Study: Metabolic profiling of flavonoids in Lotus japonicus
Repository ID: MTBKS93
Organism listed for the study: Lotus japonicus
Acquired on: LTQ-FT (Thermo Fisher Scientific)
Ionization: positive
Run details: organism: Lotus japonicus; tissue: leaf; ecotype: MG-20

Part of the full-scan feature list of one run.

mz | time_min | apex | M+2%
703.5542 | 36.99 | 6.4e3 | -
753.3787 | 37.01 | 6.7e3 | -
370.6024 | 37.01 | 6.5e3 | -
249.2059 | 37.03 | 1.9e4 | -
614.2445 | 37.03 | 6.4e3 | -
811.4844 | 37.04 | 1.0e4 | -
753.4504 | 37.04 | 1.0e4 | -
640.2233 | 37.04 | 1.0e4 | -
605.1862 | 37.04 | 6.8e3 | -
304.6407 | 37.06 | 8.7e3 | -
235.1802 | 37.09 | 2.2e4 | -
405.4585 | 37.09 | 6.7e3 | -
753.7369 | 37.11 | 8.9e3 | -
753.8083 | 37.11 | 7.8e3 | -
753.6651 | 37.11 | 7.6e3 | -
609.1810 | 37.11 | 7.4e3 | -
308.0005 | 37.13 | 2.0e4 | -
540.6120 | 37.13 | 1.6e4 | -
811.7164 | 37.13 | 8.1e3 | -
879.0242 | 37.15 | 7.7e3 | -
805.2156 | 37.18 | 2.0e4 | 33
753.5220 | 37.18 | 9.6e3 | -
769.2758 | 37.20 | 7.8e3 | -
405.2077 | 37.21 | 8.4e3 | -
540.9467 | 37.23 | 9.7e3 | -
1020.3332 | 37.26 | 2.5e4 | 24
235.1803 | 37.26 | 2.3e4 | -
643.3701 | 37.26 | 8.2e3 | -
860.2811 | 37.28 | 1.7e4 | -
878.8572 | 37.28 | 7.9e3 | -
853.3661 | 37.30 | 1.7e4 | -
652.2809 | 37.30 | 9.6e3 | -
865.2366 | 37.30 | 8.2e3 | -
776.0615 | 37.32 | 1.4e4 | -
711.5573 | 37.33 | 1.6e4 | -
878.9408 | 37.33 | 6.4e3 | -
853.2657 | 37.35 | 1.7e4 | -
853.4666 | 37.35 | 1.6e4 | -
1066.5800 | 37.35 | 1.2e4 | -
983.3383 | 37.35 | 1.0e4 | -
776.3354 | 37.35 | 1.0e4 | -
1066.4548 | 37.36 | 1.4e4 | -
947.9608 | 37.36 | 1.0e4 | -
1218.9490 | 37.36 | 9.9e3 | -
656.5136 | 37.36 | 7.0e3 | -
711.3064 | 37.38 | 2.2e4 | -
1218.6612 | 37.38 | 1.2e4 | -
853.6664 | 37.38 | 1.1e4 | -
775.6054 | 37.38 | 7.7e3 | -
948.5175 | 37.38 | 6.3e3 | -
711.2226 | 37.40 | 2.4e4 | -
249.2058 | 37.40 | 1.8e4 | -
711.3901 | 37.40 | 1.8e4 | -
711.4735 | 37.40 | 1.6e4 | -
775.6968 | 37.40 | 1.2e4 | -
1066.7064 | 37.40 | 1.0e4 | -
656.5910 | 37.40 | 9.9e3 | -
711.6407 | 37.40 | 8.3e3 | -
405.4604 | 37.40 | 6.1e3 | -
776.1528 | 37.42 | 2.2e4 | -
775.8790 | 37.42 | 2.1e4 | -
308.0005 | 37.42 | 1.8e4 | -
518.2130 | 37.42 | 1.5e4 | -
1066.3295 | 37.42 | 1.3e4 | -
853.7667 | 37.42 | 1.2e4 | -
776.2439 | 37.42 | 1.1e4 | -
1159.3630 | 37.42 | 1.1e4 | -
656.6678 | 37.42 | 8.0e3 | -
1218.8059 | 37.42 | 7.0e3 | -
947.8491 | 37.42 | 6.2e3 | -
853.5668 | 37.43 | 2.2e4 | -
948.0723 | 37.43 | 1.5e4 | -
853.1654 | 37.43 | 1.3e4 | -
656.7453 | 37.43 | 1.2e4 | -
948.2949 | 37.43 | 9.7e3 | -
656.8223 | 37.43 | 9.0e3 | -
853.0651 | 37.43 | 8.9e3 | -
561.8393 | 37.45 | 1.3e4 | -
711.1393 | 37.45 | 9.8e3 | -
775.9701 | 37.46 | 2.6e4 | -
344.1338 | 37.46 | 2.3e4 | -
707.1266 | 37.46 | 1.8e4 | -
715.1209 | 37.46 | 1.2e4 | -
422.0531 | 37.46 | 9.0e3 | -
811.4855 | 37.46 | 8.1e3 | -
1066.2050 | 37.46 | 7.2e3 | -
677.1655 | 37.46 | 6.1e3 | -
249.2058 | 37.48 | 1.8e4 | -
775.7880 | 37.48 | 1.5e4 | -
639.2028 | 37.48 | 6.2e3 | -
761.2259 | 37.50 | 2.5e4 | -
711.5571 | 37.50 | 1.0e4 | -
357.1180 | 37.50 | 9.0e3 | -
1116.3289 | 37.50 | 8.4e3 | -
948.1838 | 37.52 | 9.5e3 | -
405.2081 | 37.52 | 8.1e3 | -
827.3339 | 37.52 | 8.1e3 | -
405.2105 | 37.52 | 6.3e3 | -
689.2790 | 37.55 | 1.3e4 | -
1273.4025 | 37.57 | 1.0e4 | -
354.1756 | 37.57 | 9.9e3 | -
853.8674 | 37.57 | 7.0e3 | -
235.1802 | 37.58 | 2.1e4 | -
821.9066 | 37.58 | 6.2e3 | -
738.2797 | 37.60 | 1.5e4 | -
327.1070 | 37.62 | 2.5e4 | -
601.1524 | 37.62 | 1.1e4 | -
359.1311 | 37.62 | 8.5e3 | -
492.2439 | 37.62 | 7.0e3 | -
675.1890 | 37.70 | 2.3e4 | -
509.1310 | 37.70 | 2.3e4 | -
919.2492 | 37.70 | 1.6e4 | -
697.1714 | 37.70 | 1.3e4 | -
346.0808 | 37.70 | 1.1e4 | -
376.0331 | 37.70 | 6.5e3 | -
1017.2535 | 37.72 | 2.3e4 | -
670.2337 | 37.72 | 1.1e4 | -
405.2076 | 37.72 | 9.0e3 | -
595.1655 | 37.72 | 9.0e3 | -
453.1727 | 37.72 | 6.3e3 | -
677.1654 | 37.73 | 2.1e4 | -
706.1193 | 37.73 | 1.4e4 | -
327.1029 | 37.73 | 1.3e4 | -
672.1807 | 37.73 | 1.3e4 | -
430.0474 | 37.73 | 1.1e4 | -
766.2150 | 37.75 | 2.2e4 | -
719.1158 | 37.75 | 1.1e4 | -
1229.2879 | 37.75 | 7.2e3 | -
775.7880 | 37.75 | 7.1e3 | -
463.0797 | 37.75 | 6.3e3 | -
432.1347 | 37.75 | 6.2e3 | -
603.1649 | 37.77 | 2.2e4 | -
431.6244 | 37.77 | 1.1e4 | -
431.6294 | 37.78 | 2.4e4 | -
280.4265 | 37.78 | 1.9e4 | -
594.1815 | 37.78 | 1.5e4 | -
1221.2927 | 37.78 | 1.3e4 | -
280.7581 | 37.78 | 6.2e3 | -
1191.3333 | 37.78 | 6.1e3 | -
280.4286 | 37.80 | 2.1e4 | -
280.4243 | 37.80 | 1.7e4 | -
1205.3216 | 37.80 | 1.6e4 | 24
611.1507 | 37.80 | 7.5e3 | -
210.3190 | 37.80 | 7.5e3 | -
280.7600 | 37.80 | 6.5e3 | -
879.2314 | 37.81 | 1.2e4 | -
860.2486 | 37.81 | 1.2e4 | -
433.1061 | 37.81 | 8.5e3 | -
249.2059 | 37.83 | 1.9e4 | -
885.2393 | 37.83 | 7.6e3 | -
308.0005 | 37.85 | 1.9e4 | -
235.1803 | 37.86 | 2.5e4 | -
309.9974 | 37.88 | 1.9e4 | -
460.6283 | 37.90 | 1.2e4 | -
925.2276 | 37.90 | 7.2e3 | -
1021.3546 | 37.93 | 6.3e3 | -
235.1803 | 37.96 | 2.4e4 | -
732.3277 | 37.96 | 6.2e3 | -
308.0004 | 37.98 | 1.7e4 | -
1027.2703 | 38.08 | 9.4e3 | -
311.9945 | 38.12 | 6.2e3 | -
309.9975 | 38.13 | 1.7e4 | -
654.2389 | 38.15 | 8.4e3 | -
619.2016 | 38.15 | 6.6e3 | -
919.2490 | 38.19 | 2.4e4 | 13
625.1547 | 38.19 | 6.2e3 | -
311.9946 | 38.20 | 7.0e3 | -
941.2311 | 38.20 | 6.6e3 | -
633.2383 | 38.20 | 6.3e3 | -
249.2059 | 38.25 | 1.9e4 | -
1126.6857 | 38.25 | 9.7e3 | -
670.3639 | 38.25 | 8.7e3 | -
562.3412 | 38.29 | 8.9e3 | -
821.4050 | 38.29 | 6.1e3 | -
629.1472 | 38.32 | 1.3e4 | -
624.1919 | 38.34 | 2.0e4 | -
853.2753 | 38.34 | 1.4e4 | -
540.9464 | 38.34 | 1.1e4 | -
249.2058 | 38.36 | 2.0e4 | -
308.0004 | 38.36 | 1.6e4 | -
650.2650 | 38.36 | 1.5e4 | -
725.2281 | 38.37 | 1.4e4 | -
903.7361 | 38.39 | 7.5e3 | -
235.1803 | 38.42 | 2.6e4 | -
308.0004 | 38.44 | 1.8e4 | -
667.2969 | 38.46 | 1.4e4 | -
484.2387 | 38.47 | 8.6e3 | -
249.2058 | 38.49 | 1.9e4 | -
1045.4122 | 38.49 | 1.5e4 | 20
309.9975 | 38.51 | 1.8e4 | -
903.1799 | 38.51 | 1.2e4 | -
1161.2290 | 38.51 | 9.1e3 | -
665.2812 | 38.51 | 8.9e3 | -
771.2127 | 38.51 | 7.3e3 | -
903.2912 | 38.52 | 1.8e4 | -
1015.9510 | 38.52 | 1.1e4 | -
1016.2014 | 38.52 | 1.0e4 | -
1417.4950 | 38.52 | 8.0e3 | 24
405.2077 | 38.52 | 7.9e3 | -
985.3921 | 38.52 | 6.7e3 | -
